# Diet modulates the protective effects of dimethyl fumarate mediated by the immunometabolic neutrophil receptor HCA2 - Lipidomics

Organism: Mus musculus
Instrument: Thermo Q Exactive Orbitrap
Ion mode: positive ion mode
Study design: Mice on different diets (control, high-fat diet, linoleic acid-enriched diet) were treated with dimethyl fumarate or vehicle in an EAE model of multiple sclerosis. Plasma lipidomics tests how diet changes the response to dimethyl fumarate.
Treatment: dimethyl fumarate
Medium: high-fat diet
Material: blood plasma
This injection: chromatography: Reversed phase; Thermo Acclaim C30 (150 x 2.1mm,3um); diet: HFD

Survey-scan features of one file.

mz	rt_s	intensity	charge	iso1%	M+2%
910.548	467	7.2e5	-	-	-
865.618	467	7.1e5	-	-	-
886.506	467	7.1e5	-	-	-
818.566	470	4.7e6	1	57	-
764.557	470	2.1e6	-	-	-
958.663	470	1.1e6	2	94	-
859.530	473	1.0e7	1	45	-
881.512	473	1.0e7	1	50	16
1740.038	473	2.7e6	-	-	-
1719.064	473	2.5e6	1	56	32
1735.079	473	2.1e6	-	-	-
1737.085	473	1.2e6	-	-	-
1742.045	473	1.1e6	-	-	-
1219.329	473	1.0e6	2	107	-
802.591	473	7.0e5	-	-	-
1641.086	476	1.0e7	1	103	52
1610.105	476	9.1e6	1	106	-
1663.066	476	5.3e6	1	96	98
1560.093	476	4.7e6	1	128	-
1207.830	476	4.0e6	1	31	-
1685.052	476	3.7e6	1	92	99
715.574	476	2.2e6	1	43	-
1182.821	476	2.0e6	2	105	-
1573.604	476	1.8e6	2	145	-
1674.571	476	9.0e5	-	-	-
1648.077	476	8.9e5	2	178	-
2039.867	476	8.9e5	-	-	-
937.155	476	6.1e5	-	-	-
1195.328	479	6.8e6	2	134	-
1587.616	479	6.3e6	-	-	-
738.541	479	4.9e6	1	35	-
586.436	479	4.6e6	1	61	-
2368.670	479	3.0e6	-	-	-
1598.612	479	2.6e6	2	104	-
1577.122	479	2.3e6	-	-	-
1636.586	479	1.8e6	1	108	-
1229.829	479	1.7e6	-	-	-
1989.386	479	1.6e6	1	78	-
1624.098	479	1.6e6	1	107	91
805.052	479	1.5e6	-	-	-
1629.090	479	1.5e6	-	-	-
718.535	479	1.4e6	1	53	-
1979.395	479	1.3e6	-	-	-
794.056	479	1.2e6	-	-	-
1624.591	479	1.2e6	2	140	-
841.617	479	1.2e6	1	55	-
745.479	479	9.7e5	-	-	-
1679.087	479	9.2e5	-	-	-
790.569	479	8.1e5	-	-	-
1629.597	479	7.7e5	-	-	-
1699.067	479	5.3e5	-	-	-
1667.103	482	7.9e6	1	86	66
1638.146	482	6.7e6	-	-	-
885.546	482	6.5e6	1	53	23
1550.111	482	5.5e6	1	98	47
764.522	482	5.2e6	1	44	-
1689.086	482	4.7e6	1	82	55
907.529	482	4.4e6	1	43	-
820.523	482	4.3e6	1	49	-
1573.097	482	3.0e6	1	87	100
1654.095	482	2.4e6	1	107	51
1711.069	482	2.2e6	1	82	82
810.600	482	2.1e6	-	-	-
1572.094	482	1.9e6	-	-	-
771.562	482	1.4e6	-	-	-
1546.080	482	1.3e6	1	94	-
1230.326	482	1.2e6	-	-	-
1363.013	482	1.1e6	1	67	83
1671.085	482	9.7e5	-	-	-
1616.590	482	7.2e5	-	-	-
1242.323	482	6.0e5	-	-	-
862.506	482	5.9e5	-	-	-
823.526	482	5.2e5	-	-	-
852.558	486	8.1e6	1	47	-
872.535	486	7.6e6	1	48	14
790.534	486	3.5e6	1	47	-
835.532	486	3.4e6	1	55	-
857.517	486	3.3e6	1	56	-
1617.087	486	3.1e6	1	103	55
779.605	486	2.6e6	-	-	-
889.525	486	1.6e6	-	-	-
1639.062	486	1.2e6	1	142	-
814.570	486	1.2e6	-	-	-
1662.053	486	1.1e6	-	-	-
1676.079	486	7.5e5	-	-	-
801.580	486	5.9e5	-	-	-
765.560	490	1.3e6	-	-	-
940.523	490	9.6e5	-	-	-
878.567	493	7.8e6	1	54	19
1476.855	493	6.6e6	-	-	-
623.503	493	5.7e6	1	46	-
816.549	493	4.1e6	1	50	-
1493.882	493	3.8e6	1	85	-
882.598	493	2.9e6	1	61	-
861.545	493	2.0e6	-	-	-
884.534	493	1.8e6	-	-	-
822.524	493	1.3e6	-	-	-
740.558	496	1.0e7	1	47	-
846.521	496	6.9e6	-	-	-
816.588	496	5.9e6	1	51	-
1538.112	496	5.7e6	-	-	-
1560.095	496	4.6e6	1	102	-
794.511	496	2.3e6	-	-	-
714.542	496	2.0e6	1	38	-
740.522	499	7.7e6	1	41	-
1513.095	499	5.8e6	-	-	-
827.598	499	4.4e6	-	-	-
1526.113	499	1.5e6	-	-	-
1549.100	499	1.4e6	-	-	-
1610.108	503	8.7e6	1	82	-
766.573	503	7.9e6	1	46	-
1550.111	503	6.2e6	1	92	55
1598.107	503	3.5e6	1	86	-
897.543	503	2.4e6	-	-	-
792.549	503	2.2e6	-	-	-
1481.108	503	2.0e6	-	-	-
845.522	503	1.5e6	-	-	-
806.467	506	9.4e6	-	-	-
2389.676	506	7.6e6	1	55	-
1577.131	506	6.7e6	1	60	-
1572.627	506	6.6e6	-	-	-
1987.898	506	5.9e6	-	-	-
806.445	506	4.8e6	-	-	-
1459.119	506	4.0e6	-	-	-
2026.894	506	3.6e6	1	94	-
1485.131	506	3.1e6	1	121	-
1988.394	506	2.9e6	-	-	-
1985.382	506	2.7e6	-	-	-
1574.113	506	2.6e6	-	-	-
2016.411	506	2.5e6	-	-	-
1220.341	506	2.2e6	2	135	-
818.056	506	2.0e6	-	-	-
1617.606	506	1.6e6	-	-	-
1508.116	506	1.0e6	-	-	-
1986.392	510	1.1e7	-	-	-
1531.618	510	7.3e6	-	-	-
1634.613	510	6.9e6	1	68	37
1934.398	510	5.9e6	-	-	-
1623.618	510	5.6e6	2	103	-
2037.391	510	5.2e6	2	136	-
790.576	510	4.8e6	1	45	-
685.561	510	4.7e6	-	-	-
1571.621	510	4.1e6	-	-	-
1582.612	510	4.0e6	2	238	-
1521.128	510	3.7e6	-	-	-
1428.122	510	3.6e6	1	105	-
2439.669	510	3.3e6	1	235	-
716.554	510	3.0e6	-	-	-
1179.831	510	3.0e6	2	189	-
2020.390	510	2.7e6	-	-	-
1128.830	510	2.7e6	2	69	-
1968.882	510	2.2e6	-	-	-
1963.398	510	2.2e6	-	-	-
1974.394	510	2.1e6	-	-	-
2028.404	510	1.4e6	-	-	-
2403.680	510	1.4e6	-	-	-
1169.845	510	1.3e6	-	-	-
2364.684	510	1.3e6	-	-	-
1653.090	510	1.1e6	-	-	-
776.577	513	6.0e6	1	55	-
1999.399	513	4.4e6	-	-	-
1596.123	513	4.0e6	2	97	-
1647.617	513	2.7e6	2	107	-
844.518	513	2.5e6	-	-	-
1649.131	513	2.2e6	-	-	-
1233.343	513	2.1e6	-	-	-
1585.623	513	2.0e6	-	-	-
2020.898	513	1.4e6	-	-	-
666.482	513	1.2e6	-	-	-
1664.160	517	1.1e7	1	93	-
1557.130	517	5.1e6	1	103	-
1244.840	517	3.0e6	-	-	-
1245.346	517	2.1e6	-	-	-
1631.110	517	1.9e6	-	-	-
599.502	520	6.3e6	1	41	-
742.571	520	2.5e6	-	-	-
625.518	523	7.5e6	-	-	-
795.570	523	5.2e6	1	81	-
1538.108	523	4.9e6	-	-	-
841.568	523	3.4e6	-	-	-
826.594	523	2.3e6	-	-	-
1561.097	523	2.2e6	-	-	-
1520.205	527	9.5e6	-	-	-
1587.616	527	8.1e6	-	-	-
1195.830	527	7.9e6	-	-	-
613.517	527	6.0e6	-	-	-
1485.136	527	4.8e6	-	-	-
1606.100	527	3.5e6	1	117	-
1656.111	527	3.3e6	-	-	-
1989.896	527	2.7e6	-	-	-
2370.181	530	1.1e7	1	61	-
2737.973	530	1.0e7	1	72	-
2737.474	530	8.4e6	-	-	-
1577.125	530	6.2e6	-	-	-
2748.964	530	6.0e6	-	-	-
2749.469	530	5.3e6	-	-	-
623.503	530	5.2e6	-	-	-
1185.344	530	4.6e6	-	-	-
1965.896	530	4.6e6	2	272	-
2356.675	530	4.4e6	2	257	-
793.556	530	2.4e6	-	-	-
1526.126	534	1.0e7	-	-	-
2307.678	534	3.0e6	-	-	-
391.529	534	1.5e6	-	-	-
2383.186	537	8.7e6	-	-	-
1550.134	537	8.5e6	-	-	-
2382.690	537	8.0e6	-	-	-
1979.903	537	7.1e6	1	108	-
1991.904	537	6.1e6	-	-	-
1980.408	537	5.3e6	2	144	-
1600.119	537	3.9e6	1	59	-
575.502	537	3.2e6	-	-	-
1563.109	541	7.1e6	-	-	-
1957.919	541	5.4e6	-	-	-
2320.670	541	3.4e6	-	-	-
2300.201	544	1.0e7	-	-	-
2312.193	544	7.4e6	-	-	-
2312.697	544	4.9e6	-	-	-
2703.474	544	2.2e6	-	-	-
1148.337	547	3.4e6	2	144	-
1502.112	547	2.5e6	-	-	-
1516.970	549	1.1e7	-	-	-
1517.296	549	9.5e6	-	-	-
705.588	549	7.8e6	1	52	-
1527.114	549	7.2e6	2	160	-
379.027	549	7.1e6	2	43	-
379.277	549	6.5e6	-	-	-
1916.895	549	4.9e6	2	213	-
2288.204	549	4.8e6	-	-	-
260.299	549	2.5e6	-	-	-
2319.678	549	2.2e6	-	-	-
1923.376	552	1.0e7	-	-	-
1538.609	552	9.7e6	1	71	75
2308.681	552	6.1e6	2	212	-
1549.134	552	5.8e6	-	-	-
758.416	552	3.9e6	-	-	-
1159.332	552	3.8e6	2	125	-
2321.180	552	2.5e6	-	-	-
1551.620	556	1.1e7	2	143	-
2322.186	556	9.9e6	2	254	-
2300.708	556	9.3e6	1	83	-
1582.101	556	9.0e6	1	98	-
1929.894	556	7.0e6	2	206	-
837.603	556	5.0e6	-	-	-
1922.424	556	5.0e6	-	-	-
2313.192	556	3.7e6	1	78	-
796.522	556	2.8e6	-	-	-
1941.901	556	2.4e6	2	156	-
769.558	556	1.5e6	-	-	-
2348.202	558	9.5e6	1	86	-
1944.912	558	8.3e6	1	100	-
2334.696	558	8.0e6	2	146	-
2325.714	558	7.8e6	1	88	-
1945.415	558	7.3e6	-	-	-
1172.843	558	6.7e6	2	93	-
1582.616	558	6.3e6	2	141	-
2360.703	558	3.9e6	1	144	-
1947.423	558	3.9e6	-	-	-
2373.708	558	3.7e6	-	-	-
2313.684	558	3.6e6	-	-	-
1955.415	558	3.0e6	2	264	-
2326.205	558	2.9e6	2	240	-
1575.133	558	2.8e6	-	-	-
651.532	558	2.5e6	-	-	-
1576.626	558	2.2e6	-	-	-
1967.911	558	2.0e6	2	152	-
784.524	562	1.1e7	1	76	-
833.588	562	8.4e6	-	-	-
1577.137	562	7.3e6	2	140	-
1185.343	562	5.8e6	2	131	-
816.591	562	4.9e6	-	-	-
1971.426	562	4.3e6	-	-	-
1589.637	562	3.8e6	-	-	-
1982.935	562	3.5e6	-	-	-
781.620	562	3.0e6	-	-	-
703.576	562	2.3e6	-	-	-
2375.714	562	2.2e6	-	-	-
1175.362	562	2.1e6	-	-	-
1980.924	562	1.7e6	-	-	-
860.616	566	6.4e6	1	52	-
804.552	566	6.0e6	-	-	-
1589.130	566	5.2e6	-	-	-
846.597	566	2.6e6	-	-	-
842.626	568	1.1e7	1	55	-
1576.134	568	3.1e6	-	-	-
1535.173	572	8.8e6	1	106	-
1585.180	572	7.8e6	1	53	-
1559.173	572	7.5e6	-	-	-
1549.193	572	6.5e6	-	-	-
1638.139	572	4.9e6	-	-	-
1614.144	572	4.5e6	1	139	-
1605.166	576	8.2e6	-	-	-
1645.116	576	5.2e6	1	128	64
1555.150	576	4.5e6	-	-	-
751.601	576	4.3e6	-	-	-
1662.151	576	3.2e6	1	64	-
795.602	576	2.2e6	-	-	-
808.686	580	4.6e6	-	-	-
1796.098	580	4.5e6	1	102	61
1717.121	580	3.8e6	1	117	-
2581.692	580	3.3e6	-	-	-
1626.184	580	3.1e6	-	-	-
1530.142	580	1.8e6	1	101	-
1670.121	580	1.1e6	-	-	-
601.519	583	1.0e7	1	36	-
1721.153	583	6.7e6	1	99	59
1693.122	583	2.4e6	1	88	-
607.508	583	1.8e6	-	-	-
717.560	583	7.3e5	-	-	-
1600.166	587	1.1e7	1	100	-
692.559	587	6.1e6	1	44	-
1532.148	587	4.2e6	-	-	-
1670.205	587	3.4e6	-	-	-
1743.140	587	1.8e6	-	-	-
1655.137	587	1.6e6	-	-	-
1720.137	587	1.3e6	-	-	-
1745.150	587	9.5e5	-	-	-
788.557	590	1.0e7	1	43	-
1580.161	590	9.7e6	1	104	-
1606.176	590	8.3e6	1	74	-
1604.161	590	8.0e6	-	-	-
1630.182	590	5.2e6	1	101	-
1557.173	590	3.8e6	-	-	-
774.544	590	3.4e6	1	48	-
1664.155	590	1.9e6	1	96	75
743.608	590	1.7e6	1	44	-
1623.138	590	1.6e6	-	-	-
931.526	590	1.6e6	-	-	-
1657.135	590	7.8e5	-	-	-
1659.141	593	3.3e6	1	108	59
1648.142	593	2.0e6	1	70	39
1751.123	593	1.4e6	-	-	-
1681.122	593	1.3e6	1	107	-
898.553	593	1.1e6	1	48	-
1767.141	593	1.0e6	-	-	-
843.584	593	9.9e5	-	-	-
1704.110	593	8.0e5	1	159	-
780.552	596	1.0e7	-	-	-
863.564	596	7.7e6	1	49	22
885.546	596	7.3e6	1	76	-
812.546	596	2.6e6	-	-	-
632.524	596	2.5e6	-	-	-
907.529	596	2.2e6	-	-	-
814.572	596	1.8e6	1	61	-
716.557	596	1.6e6	-	-	-
845.587	596	1.6e6	-	-	-
874.556	596	1.5e6	-	-	-
844.621	599	3.2e6	1	52	-
1447.029	599	2.2e6	-	-	-
1473.044	599	1.7e6	-	-	-
1449.044	599	7.6e5	-	-	-
723.510	603	1.1e7	-	-	-
570.547	603	8.0e6	1	37	-
625.519	603	6.0e6	-	-	-
722.503	603	5.4e6	-	-	-
439.203	603	4.0e6	-	-	-
804.552	603	3.4e6	1	57	-
1495.025	603	2.1e6	1	72	-
740.557	603	1.1e6	-	-	-
828.550	603	7.4e5	-	-	-
718.575	606	1.1e7	1	44	11
764.558	606	7.9e6	1	44	-
886.631	606	5.1e6	1	57	-
1457.014	606	5.0e6	1	85	71
609.524	606	2.9e6	-	-	-
682.539	606	2.9e6	-	-	-
651.535	606	2.4e6	1	55	-
875.557	606	8.4e5	-	-	-
1536.178	610	7.1e6	1	98	-
862.555	610	3.7e6	-	-	-
792.553	610	3.2e6	1	73	-
772.527	610	2.7e6	1	44	-
1561.146	610	2.3e6	-	-	-
1511.166	610	1.8e6	-	-	-
858.559	610	1.8e6	-	-	-
1178.861	610	1.4e6	-	-	-
776.557	610	9.9e5	-	-	-
1562.191	613	8.4e6	1	109	-
1552.170	613	6.6e6	1	97	-
1556.170	613	5.8e6	1	92	63
1601.168	613	3.9e6	-	-	-
1534.122	613	3.8e6	1	105	-
810.538	613	3.6e6	-	-	-
1576.165	613	3.1e6	1	103	-
1493.117	613	2.2e6	-	-	-
821.585	613	2.1e6	-	-	-
1197.871	613	1.6e6	2	99	-
1530.159	613	1.6e6	-	-	-
1520.135	613	1.5e6	-	-	-
884.575	613	1.5e6	-	-	-
768.496	613	1.4e6	-	-	-
1613.673	613	1.2e6	2	135	-
1191.366	613	1.1e6	-	-	-
900.570	616	3.8e6	1	57	-
1616.664	616	1.5e6	-	-	-
1216.877	616	1.2e6	-	-	-
1608.664	616	1.2e6	-	-	-
1628.197	620	1.1e7	1	92	58
1602.180	620	7.2e6	1	97	-
1619.181	620	6.9e6	1	105	-
